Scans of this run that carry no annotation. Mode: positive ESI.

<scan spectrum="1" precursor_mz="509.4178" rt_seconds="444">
<mz>133.089 89.063 177.115 85.104 71.090 274.188 327.209 183.215 127.152 134.092 117.095 340.225 333.198 99.119</mz>
<intensity>1.00 0.89 0.39 0.22 0.13 0.10 0.09 0.08 0.07 0.07 0.06 0.06 0.05 0.05</intensity>
</scan>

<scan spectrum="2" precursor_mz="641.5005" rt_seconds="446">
<mz>133.089 89.063 177.116 325.206 337.112 85.104 183.215 221.143 117.093 127.152 87.048 71.088 113.136 134.092</mz>
<intensity>1.00 0.63 0.43 0.33 0.22 0.16 0.14 0.08 0.07 0.07 0.06 0.06 0.05 0.05</intensity>
</scan>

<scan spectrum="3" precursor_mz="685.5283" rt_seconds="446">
<mz>133.089 89.063 177.116 183.215 85.104 221.143 127.151 117.094 134.092 99.120 113.135 71.090 362.243 271.270</mz>
<intensity>1.00 0.57 0.41 0.16 0.13 0.12 0.08 0.07 0.07 0.07 0.07 0.06 0.06 0.06</intensity>
</scan>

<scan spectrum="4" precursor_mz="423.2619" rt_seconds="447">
<mz>180.994 152.998 162.983 199.005 134.987 237.058 181.997</mz>
<intensity>1.00 0.41 0.32 0.16 0.10 0.05 0.04</intensity>
</scan>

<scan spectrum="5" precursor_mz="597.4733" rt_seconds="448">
<mz>133.089 89.063 177.116 384.256 85.105 183.215 71.090 134.093 221.142 384.758 127.151 113.135 117.094 415.265</mz>
<intensity>1.00 0.79 0.47 0.19 0.15 0.11 0.09 0.08 0.08 0.08 0.06 0.06 0.06 0.06</intensity>
</scan>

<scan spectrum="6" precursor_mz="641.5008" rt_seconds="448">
<mz>133.089 89.063 177.116 428.285 183.214 85.104 325.207 428.786 337.112 117.094 221.143 134.093 227.242 71.089</mz>
<intensity>1.00 0.63 0.43 0.24 0.16 0.14 0.13 0.12 0.12 0.08 0.08 0.07 0.06 0.06</intensity>
</scan>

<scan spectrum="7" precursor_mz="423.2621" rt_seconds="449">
<mz>180.994 152.998 162.983 199.005 134.987 181.997 237.058</mz>
<intensity>1.00 0.46 0.35 0.15 0.12 0.04 0.04</intensity>
</scan>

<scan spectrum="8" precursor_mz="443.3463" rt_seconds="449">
<mz>443.347 389.180 315.105 179.072 259.041 333.116 343.172 287.110 371.169 177.033 390.183 180.994 230.160 345.190</mz>
<intensity>1.00 0.05 0.04 0.03 0.03 0.02 0.01 0.01 0.01 0.01 0.01 0.01 0.01 0.01</intensity>
</scan>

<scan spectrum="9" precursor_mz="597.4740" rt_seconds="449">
<mz>133.089 89.063 177.116 384.256 85.104 183.215 384.758 71.089 221.143 113.136 117.093 415.264 178.120 134.092</mz>
<intensity>1.00 0.71 0.44 0.28 0.15 0.13 0.11 0.08 0.08 0.06 0.05 0.05 0.04 0.04</intensity>
</scan>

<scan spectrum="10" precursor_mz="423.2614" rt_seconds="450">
<mz>180.994 152.998 162.983 199.005 134.987 181.997 237.058</mz>
<intensity>1.00 0.47 0.37 0.16 0.12 0.05 0.04</intensity>
</scan>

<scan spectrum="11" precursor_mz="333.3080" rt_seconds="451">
<mz>89.063 151.100 85.103 71.090 149.063 133.087 105.036 91.058 99.120 90.066 228.981</mz>
<intensity>1.00 0.53 0.35 0.23 0.20 0.17 0.15 0.11 0.06 0.06 0.06</intensity>
</scan>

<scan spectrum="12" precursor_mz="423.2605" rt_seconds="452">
<mz>180.993 152.998 162.982 199.004 134.987 89.063 133.089 181.997 237.057</mz>
<intensity>1.00 0.46 0.32 0.16 0.10 0.10 0.05 0.05 0.04</intensity>
</scan>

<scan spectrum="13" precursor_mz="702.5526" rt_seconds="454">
<mz>133.089 177.115 89.063 702.552 685.525 183.214 221.143 85.104 503.317 127.151 315.295 686.528 271.269 113.135</mz>
<intensity>1.00 0.49 0.49 0.32 0.18 0.16 0.13 0.12 0.08 0.08 0.08 0.07 0.07 0.07</intensity>
</scan>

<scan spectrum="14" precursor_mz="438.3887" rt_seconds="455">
<mz>89.062 133.089 239.153 177.115 195.127 151.099 85.104 71.089 283.269 183.215 134.092 274.187 435.793 340.335</mz>
<intensity>1.00 0.99 0.57 0.23 0.17 0.17 0.17 0.16 0.11 0.08 0.07 0.06 0.06 0.06</intensity>
</scan>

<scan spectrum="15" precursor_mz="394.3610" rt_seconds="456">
<mz>133.089 195.126 89.062 177.118 151.100 107.072 85.105 71.089 90.067 157.107 230.159 251.086 392.347</mz>
<intensity>1.00 0.91 0.80 0.21 0.19 0.16 0.14 0.13 0.11 0.10 0.10 0.09 0.08</intensity>
</scan>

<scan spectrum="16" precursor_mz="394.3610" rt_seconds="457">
<mz>89.063 133.089 195.126 151.099 177.115 196.130 71.088 157.103 277.103 377.335 85.102 105.073 141.167 86.107</mz>
<intensity>1.00 0.81 0.76 0.20 0.18 0.10 0.10 0.08 0.08 0.07 0.07 0.07 0.07 0.07</intensity>
</scan>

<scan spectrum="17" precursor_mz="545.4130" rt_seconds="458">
<mz>545.414 543.398 503.338 487.368 133.090</mz>
<intensity>1.00 0.03 0.01 0.01 0.01</intensity>
</scan>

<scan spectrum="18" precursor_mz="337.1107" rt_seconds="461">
<mz>337.110 251.086 335.190 189.049 91.058</mz>
<intensity>1.00 0.06 0.05 0.05 0.05</intensity>
</scan>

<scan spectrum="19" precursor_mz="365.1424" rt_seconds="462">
<mz>365.142 237.107 201.148 152.999 151.095 207.058 243.096</mz>
<intensity>1.00 0.17 0.09 0.05 0.04 0.04 0.04</intensity>
</scan>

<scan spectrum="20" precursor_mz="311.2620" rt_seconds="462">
<mz>149.062 105.036 311.262 215.026 93.073 135.119 109.103 149.136 107.087 95.087 177.163 121.102</mz>
<intensity>1.00 0.45 0.29 0.07 0.06 0.05 0.05 0.04 0.04 0.04 0.03 0.03</intensity>
</scan>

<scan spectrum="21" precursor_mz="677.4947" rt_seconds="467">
<mz>677.495 365.142 337.111 366.144 338.114 675.451</mz>
<intensity>1.00 0.17 0.09 0.03 0.01 0.01</intensity>
</scan>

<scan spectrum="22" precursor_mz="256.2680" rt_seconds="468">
<mz>256.268 102.094 116.108 88.078 186.189 135.116 71.051 144.142</mz>
<intensity>1.00 0.10 0.05 0.04 0.04 0.02 0.02 0.01</intensity>
</scan>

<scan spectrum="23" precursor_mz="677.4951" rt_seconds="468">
<mz>677.495 365.142 337.111 366.145 338.113 675.480</mz>
<intensity>1.00 0.20 0.10 0.03 0.02 0.01</intensity>
</scan>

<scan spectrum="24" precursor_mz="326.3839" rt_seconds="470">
<mz>326.384 186.224 187.228 184.207</mz>
<intensity>1.00 0.21 0.03 0.02</intensity>
</scan>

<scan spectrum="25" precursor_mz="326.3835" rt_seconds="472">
<mz>326.384 186.224 184.209 187.227 85.102 179.004</mz>
<intensity>1.00 0.21 0.03 0.02 0.01 0.01</intensity>
</scan>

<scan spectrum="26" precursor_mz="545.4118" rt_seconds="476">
<mz>545.412 337.110 447.301 313.206 117.092 505.344 175.134 389.261 543.392 331.213 359.216 263.087 543.347 371.236</mz>
<intensity>1.00 0.04 0.02 0.02 0.02 0.02 0.01 0.01 0.01 0.01 0.01 0.01 0.01 0.01</intensity>
</scan>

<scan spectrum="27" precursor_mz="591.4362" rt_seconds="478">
<mz>411.370 589.439 412.373 413.378 591.445 429.379</mz>
<intensity>1.00 0.56 0.31 0.05 0.04 0.04</intensity>
</scan>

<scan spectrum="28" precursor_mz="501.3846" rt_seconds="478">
<mz>501.385 499.367 261.114 167.108 209.118</mz>
<intensity>1.00 0.02 0.01 0.01 0.01</intensity>
</scan>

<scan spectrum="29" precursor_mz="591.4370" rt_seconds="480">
<mz>411.369 412.372 589.439 413.376 429.381</mz>
<intensity>1.00 0.31 0.30 0.05 0.04</intensity>
</scan>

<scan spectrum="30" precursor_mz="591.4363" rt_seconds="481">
<mz>411.369 589.438 412.373 413.377 429.380</mz>
<intensity>1.00 0.35 0.34 0.04 0.04</intensity>
</scan>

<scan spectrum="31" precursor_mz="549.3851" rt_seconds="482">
<mz>549.385 546.416 547.372 337.111 547.409 338.116 233.082 421.225 546.500 545.404 243.124 546.335 135.115 127.042</mz>
<intensity>1.00 0.16 0.07 0.04 0.04 0.01 0.01 0.01 0.01 0.01 0.01 0.01 0.01 0.01</intensity>
</scan>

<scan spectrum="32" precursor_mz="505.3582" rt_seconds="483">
<mz>505.359 502.388 503.393 503.345 337.166 101.063 377.193 502.308 133.085</mz>
<intensity>1.00 0.13 0.05 0.04 0.01 0.01 0.01 0.01 0.01</intensity>
</scan>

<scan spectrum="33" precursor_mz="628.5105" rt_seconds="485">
<mz>133.088 89.061 625.044 177.114 625.425 293.215 337.112 628.509 153.093 107.075 277.223 626.411 197.231 325.197</mz>
<intensity>1.00 0.57 0.53 0.43 0.34 0.29 0.29 0.26 0.25 0.25 0.24 0.21 0.20 0.20</intensity>
</scan>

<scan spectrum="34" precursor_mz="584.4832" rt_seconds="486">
<mz>133.087 89.063 177.116 584.481 558.021 581.309 317.179 581.395 103.077 337.108 483.357 567.462 147.080 147.107</mz>
<intensity>1.00 0.62 0.32 0.31 0.28 0.27 0.24 0.23 0.21 0.19 0.18 0.18 0.17 0.17</intensity>
</scan>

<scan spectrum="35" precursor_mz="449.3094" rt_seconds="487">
<mz>449.310 133.088 89.062 447.316 85.104 239.152 417.338 447.249 109.102 171.143</mz>
<intensity>1.00 0.12 0.10 0.10 0.06 0.05 0.04 0.04 0.03 0.03</intensity>
</scan>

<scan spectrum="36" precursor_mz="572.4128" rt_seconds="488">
<mz>337.108 117.093 261.114 175.135 389.254 447.298 505.344 563.387 569.402 313.206 570.417 331.211 365.145 448.298</mz>
<intensity>1.00 0.63 0.57 0.48 0.39 0.38 0.36 0.35 0.35 0.24 0.23 0.20 0.19 0.14</intensity>
</scan>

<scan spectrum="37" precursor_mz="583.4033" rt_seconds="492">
<mz>583.403 262.998 180.991 264.001 235.002 244.989 181.996 236.007 265.002 162.983 320.067 319.062 291.062 219.009</mz>
<intensity>1.00 0.41 0.20 0.19 0.17 0.08 0.08 0.07 0.06 0.05 0.05 0.04 0.04 0.04</intensity>
</scan>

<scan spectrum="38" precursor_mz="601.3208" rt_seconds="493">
<mz>601.321 315.101 545.258 527.246 259.037 179.070 471.183 499.250 501.266 546.261 316.104 528.248 443.187 177.031</mz>
<intensity>1.00 0.36 0.15 0.14 0.12 0.11 0.10 0.10 0.04 0.04 0.04 0.04 0.03 0.03</intensity>
</scan>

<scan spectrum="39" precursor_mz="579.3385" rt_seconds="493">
<mz>262.998 180.992 235.003 244.987 319.062 237.055 199.003 264.002 219.008 449.200 216.992 162.981 152.997 375.126</mz>
<intensity>1.00 0.48 0.33 0.18 0.16 0.10 0.10 0.09 0.08 0.08 0.08 0.07 0.07 0.05</intensity>
</scan>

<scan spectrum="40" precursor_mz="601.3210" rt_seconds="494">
<mz>601.321 315.101 545.257 259.037 527.246 179.070 499.251 471.183 316.105 546.261 528.251 501.265 443.187 177.031</mz>
<intensity>1.00 0.38 0.16 0.15 0.15 0.12 0.11 0.10 0.05 0.04 0.04 0.04 0.03 0.03</intensity>
</scan>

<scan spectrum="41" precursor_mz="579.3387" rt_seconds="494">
<mz>262.998 180.992 235.003 244.987 319.062 199.002 264.002 237.055 219.007 162.981 449.200 152.996 216.992 393.136</mz>
<intensity>1.00 0.47 0.33 0.20 0.15 0.10 0.09 0.09 0.08 0.08 0.08 0.07 0.07 0.05</intensity>
</scan>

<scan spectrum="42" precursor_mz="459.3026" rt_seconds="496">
<mz>457.358 199.026 127.041 153.020 151.004 197.013 457.281 169.012 125.025 217.034 135.118 161.133 171.030 200.028</mz>
<intensity>1.00 0.70 0.21 0.18 0.13 0.10 0.09 0.09 0.09 0.08 0.06 0.06 0.05 0.05</intensity>
</scan>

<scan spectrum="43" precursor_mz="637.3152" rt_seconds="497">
<mz>581.252 393.092 637.316 582.255 525.189 337.028 526.193 147.118 394.095 583.256 469.125 338.032 239.049</mz>
<intensity>1.00 0.38 0.37 0.32 0.30 0.26 0.09 0.08 0.07 0.06 0.05 0.04 0.03</intensity>
</scan>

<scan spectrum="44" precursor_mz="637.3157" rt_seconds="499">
<mz>581.252 393.092 637.316 525.188 582.255 337.028 147.119 526.193 394.095 469.124 583.257 239.050 338.031 295.113</mz>
<intensity>1.00 0.39 0.36 0.32 0.31 0.29 0.10 0.09 0.07 0.06 0.05 0.05 0.03 0.03</intensity>
</scan>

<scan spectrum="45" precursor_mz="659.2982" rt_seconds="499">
<mz>659.298 657.463 261.118 657.381 189.116</mz>
<intensity>1.00 0.39 0.04 0.04 0.03</intensity>
</scan>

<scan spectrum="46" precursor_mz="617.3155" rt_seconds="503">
<mz>617.315 540.012 315.100 269.139 477.995 259.038 558.025 389.176 561.251 179.070 475.996 455.994 413.980 393.975</mz>
<intensity>1.00 0.49 0.28 0.22 0.17 0.16 0.15 0.13 0.12 0.11 0.11 0.09 0.08 0.08</intensity>
</scan>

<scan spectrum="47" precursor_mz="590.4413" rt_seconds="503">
<mz>587.421 588.424 117.092 175.134 108.088 180.991 87.046 397.223 265.124 157.122 209.058 99.081 379.212 411.370</mz>
<intensity>1.00 0.41 0.22 0.14 0.14 0.10 0.10 0.08 0.08 0.08 0.06 0.06 0.06 0.05</intensity>
</scan>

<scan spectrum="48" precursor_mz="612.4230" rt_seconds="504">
<mz>612.423 315.102 180.989 259.036 609.410 269.143 389.173 117.093 610.426 179.070 331.097 317.176 609.345 447.293</mz>
<intensity>1.00 0.07 0.04 0.04 0.04 0.04 0.03 0.03 0.02 0.02 0.02 0.02 0.02 0.02</intensity>
</scan>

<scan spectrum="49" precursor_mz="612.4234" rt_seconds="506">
<mz>612.423 609.422 317.177 117.093 610.341 133.091 609.327 427.356 459.281 447.299 89.061 545.257 315.099 337.111</mz>
<intensity>1.00 0.05 0.05 0.05 0.03 0.03 0.03 0.02 0.02 0.02 0.02 0.02 0.02 0.02</intensity>
</scan>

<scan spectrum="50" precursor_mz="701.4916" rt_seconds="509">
<mz>701.491 309.281 311.290 310.283 365.137 699.461 439.384 699.405</mz>
<intensity>1.00 0.02 0.02 0.01 0.01 0.01 0.01 0.01</intensity>
</scan>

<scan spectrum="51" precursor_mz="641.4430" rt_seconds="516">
<mz>641.444 337.107 325.201 117.092 175.132 305.163 639.422 563.382 157.108 389.247 297.283 505.335 447.302 621.432</mz>
<intensity>1.00 0.04 0.03 0.03 0.02 0.02 0.02 0.02 0.01 0.01 0.01 0.01 0.01 0.01</intensity>
</scan>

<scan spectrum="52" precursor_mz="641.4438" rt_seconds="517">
<mz>641.444 325.201 337.108 389.255 117.092 621.425 505.342 175.132 447.293 331.211 563.389 313.199 326.206 233.176</mz>
<intensity>1.00 0.03 0.03 0.02 0.02 0.02 0.01 0.01 0.01 0.01 0.01 0.01 0.01 0.01</intensity>
</scan>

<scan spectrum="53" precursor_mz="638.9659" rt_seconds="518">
<mz>325.204 337.109 175.135 117.092 563.384 157.126 637.435 389.253 233.175 447.300 313.201 635.490 505.347 635.440</mz>
<intensity>1.00 0.59 0.49 0.45 0.37 0.31 0.25 0.22 0.21 0.19 0.17 0.17 0.16 0.15</intensity>
</scan>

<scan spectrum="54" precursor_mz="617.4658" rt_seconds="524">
<mz>617.467 540.012 558.019 477.993 455.991 393.976 475.998 413.981 415.977 331.958 351.968 289.945 615.426 287.949</mz>
<intensity>1.00 0.77 0.26 0.26 0.14 0.12 0.12 0.11 0.08 0.07 0.07 0.04 0.04 0.03</intensity>
</scan>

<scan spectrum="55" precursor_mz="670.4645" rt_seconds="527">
<mz>670.465 117.091 667.519 668.523 563.382 667.470 447.297 365.137 175.134 389.256 505.342 325.203 313.201 621.429</mz>
<intensity>1.00 0.04 0.04 0.02 0.02 0.02 0.02 0.02 0.02 0.02 0.02 0.02 0.01 0.01</intensity>
</scan>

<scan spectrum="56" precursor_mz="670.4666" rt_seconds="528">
<mz>670.466 117.093 667.521 447.297 668.522 365.145 505.342 389.256 563.384 621.426 175.134 186.123 407.212 331.213</mz>
<intensity>1.00 0.03 0.03 0.02 0.02 0.02 0.02 0.02 0.02 0.01 0.01 0.01 0.01 0.01</intensity>
</scan>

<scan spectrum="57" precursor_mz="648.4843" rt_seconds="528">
<mz>337.108 338.112 117.092 108.087 175.135 87.046 157.124 115.076 645.497 184.076 99.081</mz>
<intensity>1.00 0.14 0.12 0.07 0.07 0.06 0.05 0.04 0.04 0.03 0.03</intensity>
</scan>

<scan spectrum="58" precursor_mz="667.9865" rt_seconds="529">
<mz>117.093 175.135 447.293 365.142 389.253 233.177 563.383 115.076 505.341 665.498 621.423 665.441 157.106 371.247</mz>
<intensity>1.00 0.98 0.68 0.64 0.58 0.57 0.55 0.54 0.54 0.53 0.46 0.44 0.43 0.38</intensity>
</scan>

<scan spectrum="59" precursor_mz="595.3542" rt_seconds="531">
<mz>593.338 595.352 537.278 593.412 481.210 539.291 538.275 592.429 261.131 149.135 107.086 463.197</mz>
<intensity>1.00 0.76 0.20 0.08 0.08 0.07 0.06 0.04 0.03 0.03 0.03 0.03</intensity>
</scan>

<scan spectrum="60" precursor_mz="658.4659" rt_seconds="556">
<mz>656.452 656.953 655.474 133.087 177.109 655.423 338.103 117.091 656.765 317.176 655.379</mz>
<intensity>1.00 0.44 0.24 0.20 0.17 0.16 0.12 0.11 0.10 0.09 0.09</intensity>
</scan>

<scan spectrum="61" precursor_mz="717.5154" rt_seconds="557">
<mz>115.077 117.092 447.297 175.134 389.252 563.382 505.338 621.423 445.283 233.176 186.125 387.238 157.122 714.494</mz>
<intensity>1.00 0.83 0.72 0.65 0.59 0.52 0.52 0.42 0.35 0.34 0.32 0.31 0.30 0.29</intensity>
</scan>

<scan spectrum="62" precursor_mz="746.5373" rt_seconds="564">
<mz>117.092 175.133 447.297 389.254 505.341 563.381 621.425 233.176 679.468 157.123 331.213 737.509 186.126 448.299</mz>
<intensity>1.00 0.96 0.83 0.80 0.78 0.70 0.59 0.46 0.45 0.38 0.35 0.34 0.31 0.29</intensity>
</scan>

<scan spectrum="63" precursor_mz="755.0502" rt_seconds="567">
<mz>447.297 505.339 389.255 563.383 175.134 117.092 621.427 679.464 233.177 186.125 737.508 157.104 564.385 115.076</mz>
<intensity>1.00 0.98 0.89 0.88 0.87 0.83 0.73 0.59 0.56 0.55 0.52 0.51 0.39 0.38</intensity>
</scan>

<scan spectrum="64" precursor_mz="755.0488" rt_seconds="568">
<mz>117.092 505.337 563.382 389.255 447.295 175.134 621.427 115.076 233.176 157.105 186.124 679.469 737.508 564.385</mz>
<intensity>1.00 0.93 0.90 0.89 0.87 0.75 0.74 0.62 0.53 0.50 0.50 0.46 0.39 0.34</intensity>
</scan>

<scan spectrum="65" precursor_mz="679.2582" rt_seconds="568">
<mz>365.139 337.108 366.142 338.111 677.477 367.143</mz>
<intensity>1.00 0.48 0.25 0.10 0.03 0.03</intensity>
</scan>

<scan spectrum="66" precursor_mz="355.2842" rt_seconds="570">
<mz>355.287 284.300 353.197</mz>
<intensity>1.00 0.09 0.05</intensity>
</scan>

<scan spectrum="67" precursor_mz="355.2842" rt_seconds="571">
<mz>355.286 284.296</mz>
<intensity>1.00 0.06</intensity>
</scan>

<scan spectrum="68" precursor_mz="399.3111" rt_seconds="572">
<mz>399.311 115.965 105.030 396.461 133.973</mz>
<intensity>1.00 0.10 0.04 0.03 0.03</intensity>
</scan>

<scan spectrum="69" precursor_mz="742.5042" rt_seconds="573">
<mz>742.503 87.045 719.498 447.297 621.424 563.381 99.083 175.135 115.076 200.122 157.103 117.091 157.123 387.235</mz>
<intensity>1.00 0.04 0.04 0.04 0.03 0.03 0.03 0.03 0.03 0.03 0.03 0.03 0.02 0.02</intensity>
</scan>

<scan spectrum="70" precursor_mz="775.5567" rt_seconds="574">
<mz>117.092 447.296 175.133 505.339 389.253 621.422 563.381 233.175 679.469 157.122 313.200 157.103 115.076 737.508</mz>
<intensity>1.00 0.79 0.70 0.56 0.53 0.52 0.51 0.46 0.38 0.35 0.28 0.28 0.27 0.26</intensity>
</scan>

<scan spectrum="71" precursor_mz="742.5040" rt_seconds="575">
<mz>742.503 117.091 737.507 505.342 739.580 719.498 87.045 563.385 621.425 177.112 447.308 233.178 313.199 157.124</mz>
<intensity>1.00 0.04 0.03 0.03 0.03 0.03 0.03 0.03 0.03 0.02 0.02 0.02 0.02 0.02</intensity>
</scan>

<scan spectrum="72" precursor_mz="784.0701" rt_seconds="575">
<mz>117.092 175.134 447.296 621.422 505.339 389.253 679.464 563.382 186.124 233.176 157.104 737.510 157.121 564.384</mz>
<intensity>1.00 0.75 0.72 0.68 0.66 0.63 0.56 0.51 0.47 0.46 0.40 0.38 0.36 0.29</intensity>
</scan>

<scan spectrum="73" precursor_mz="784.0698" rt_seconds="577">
<mz>117.092 175.133 563.379 447.296 389.254 505.338 621.420 679.464 186.125 737.509 233.177 157.122 157.104 215.146</mz>
<intensity>1.00 0.89 0.88 0.86 0.82 0.79 0.74 0.71 0.63 0.56 0.53 0.44 0.44 0.33</intensity>
</scan>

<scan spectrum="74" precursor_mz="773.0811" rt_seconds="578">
<mz>117.092 447.297 505.340 175.134 389.254 621.424 563.381 679.467 233.176 115.076 737.511 99.081 157.105 157.123</mz>
<intensity>1.00 0.84 0.74 0.68 0.65 0.61 0.60 0.42 0.41 0.37 0.37 0.31 0.26 0.26</intensity>
</scan>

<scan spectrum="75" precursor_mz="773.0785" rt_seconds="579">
<mz>447.296 117.092 389.254 175.134 505.338 563.381 115.076 679.466 621.424 233.176 186.125 737.509 331.213 99.081</mz>
<intensity>1.00 0.94 0.87 0.83 0.78 0.77 0.67 0.56 0.53 0.44 0.40 0.37 0.37 0.35</intensity>
</scan>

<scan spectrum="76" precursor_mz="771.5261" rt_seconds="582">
<mz>771.523 117.092 115.076 389.253 175.133 563.384 447.292 737.509 621.422 233.176 505.337 157.122 99.081 679.467</mz>
<intensity>1.00 0.20 0.17 0.15 0.15 0.13 0.10 0.10 0.09 0.09 0.09 0.07 0.07 0.07</intensity>
</scan>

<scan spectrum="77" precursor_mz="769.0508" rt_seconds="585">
<mz>87.047 115.077 117.094 737.501 200.120 749.025 766.028 175.131 337.103 203.131 341.200 475.290 233.174 621.422</mz>
<intensity>1.00 0.96 0.60 0.60 0.59 0.57 0.53 0.52 0.51 0.44 0.41 0.41 0.41 0.40</intensity>
</scan>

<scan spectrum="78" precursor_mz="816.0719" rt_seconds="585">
<mz>816.071 814.560 447.294 563.377 505.337 679.466 389.250 175.134 795.558 117.092 621.412 737.508 337.109 157.108</mz>
<intensity>1.00 0.06 0.05 0.05 0.05 0.04 0.04 0.03 0.03 0.03 0.03 0.03 0.03 0.02</intensity>
</scan>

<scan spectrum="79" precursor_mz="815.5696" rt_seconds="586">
<mz>815.570 447.296 621.424 117.092 505.338 563.380 175.134 389.252 186.125 331.213 795.552 737.508 233.178 679.467</mz>
<intensity>1.00 0.05 0.03 0.03 0.03 0.03 0.03 0.03 0.03 0.02 0.02 0.02 0.02 0.02</intensity>
</scan>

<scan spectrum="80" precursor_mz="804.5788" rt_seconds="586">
<mz>117.092 802.900 447.297 175.134 389.254 563.381 621.422 505.336 679.468 737.509 157.122 233.176 795.549 186.125</mz>
<intensity>1.00 0.72 0.71 0.71 0.61 0.51 0.46 0.45 0.42 0.36 0.35 0.32 0.30 0.30</intensity>
</scan>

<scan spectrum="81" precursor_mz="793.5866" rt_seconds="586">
<mz>117.092 175.133 108.087 157.124 233.176 99.083 115.076 137.108 87.046 166.128 367.273 118.095 337.106 291.215</mz>
<intensity>1.00 0.76 0.69 0.61 0.44 0.42 0.40 0.39 0.38 0.30 0.16 0.15 0.14 0.13</intensity>
</scan>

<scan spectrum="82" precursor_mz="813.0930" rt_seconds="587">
<mz>505.337 117.093 175.133 447.294 621.425 563.381 389.257 233.176 186.126 679.467 157.105 737.504 157.122 215.145</mz>
<intensity>1.00 0.76 0.75 0.74 0.65 0.63 0.61 0.53 0.52 0.46 0.41 0.37 0.34 0.33</intensity>
</scan>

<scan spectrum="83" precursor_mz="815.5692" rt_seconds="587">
<mz>815.569 447.297 505.337 117.092 389.255 621.425 563.384 175.134 737.507 679.463 157.105 795.552 186.124 680.463</mz>
<intensity>1.00 0.05 0.04 0.04 0.04 0.03 0.03 0.03 0.03 0.02 0.02 0.02 0.02 0.02</intensity>
</scan>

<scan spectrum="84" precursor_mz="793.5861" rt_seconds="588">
<mz>117.092 175.133 108.087 157.123 115.075 137.108 166.128 233.176 99.081 87.046 367.269 291.217 159.139 101.097</mz>
<intensity>1.00 0.90 0.72 0.48 0.40 0.39 0.38 0.32 0.30 0.26 0.15 0.14 0.12 0.12</intensity>
</scan>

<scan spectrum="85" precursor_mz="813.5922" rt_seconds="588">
<mz>447.295 505.337 117.092 563.380 679.465 621.424 186.125 175.133 389.253 737.508 233.175 215.145 157.103 331.212</mz>
<intensity>1.00 1.00 0.96 0.85 0.80 0.75 0.69 0.65 0.64 0.55 0.52 0.47 0.46 0.42</intensity>
</scan>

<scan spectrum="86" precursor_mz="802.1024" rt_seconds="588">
<mz>117.092 175.134 447.297 389.255 505.337 621.422 679.467 563.383 737.508 233.175 157.122 795.548 186.124 157.104</mz>
<intensity>1.00 0.81 0.77 0.71 0.70 0.59 0.53 0.51 0.44 0.40 0.36 0.35 0.33 0.33</intensity>
</scan>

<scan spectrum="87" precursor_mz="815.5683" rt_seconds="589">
<mz>815.568 447.296 505.339 563.379 117.092 679.464 621.422 389.253 175.133 737.509 186.124 233.175 157.103 795.545</mz>
<intensity>1.00 0.04 0.04 0.04 0.04 0.03 0.03 0.03 0.02 0.02 0.02 0.02 0.02 0.02</intensity>
</scan>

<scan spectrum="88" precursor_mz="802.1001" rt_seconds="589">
<mz>117.092 447.296 175.133 389.252 505.337 563.381 621.424 679.466 233.175 737.505 115.076 795.549 186.125 157.123</mz>
<intensity>1.00 0.98 0.93 0.76 0.74 0.71 0.67 0.64 0.52 0.52 0.41 0.41 0.39 0.35</intensity>
</scan>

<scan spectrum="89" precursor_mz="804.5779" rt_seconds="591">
<mz>447.296 117.092 389.254 175.134 505.339 563.381 621.421 679.466 115.076 233.176 737.509 157.123 186.124 157.105</mz>
<intensity>1.00 0.98 0.88 0.87 0.80 0.76 0.75 0.71 0.55 0.52 0.44 0.43 0.43 0.42</intensity>
</scan>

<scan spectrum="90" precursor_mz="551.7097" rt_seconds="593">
<mz>551.711 174.073 261.136 232.117 249.063 233.111 203.090 365.146 247.049 204.092 447.282 481.237 389.251 289.096</mz>
<intensity>1.00 0.13 0.12 0.12 0.11 0.10 0.10 0.09 0.09 0.08 0.08 0.07 0.06 0.06</intensity>
</scan>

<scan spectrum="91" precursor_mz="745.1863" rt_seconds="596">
<mz>745.186 467.314 438.292 737.510 117.091 505.335 496.836 563.382 679.467 389.255 496.339 175.135 409.273 525.357</mz>
<intensity>1.00 0.07 0.07 0.06 0.05 0.05 0.05 0.04 0.04 0.04 0.04 0.04 0.04 0.03</intensity>
</scan>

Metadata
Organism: Homo sapiens
Acquired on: maXis
Preparation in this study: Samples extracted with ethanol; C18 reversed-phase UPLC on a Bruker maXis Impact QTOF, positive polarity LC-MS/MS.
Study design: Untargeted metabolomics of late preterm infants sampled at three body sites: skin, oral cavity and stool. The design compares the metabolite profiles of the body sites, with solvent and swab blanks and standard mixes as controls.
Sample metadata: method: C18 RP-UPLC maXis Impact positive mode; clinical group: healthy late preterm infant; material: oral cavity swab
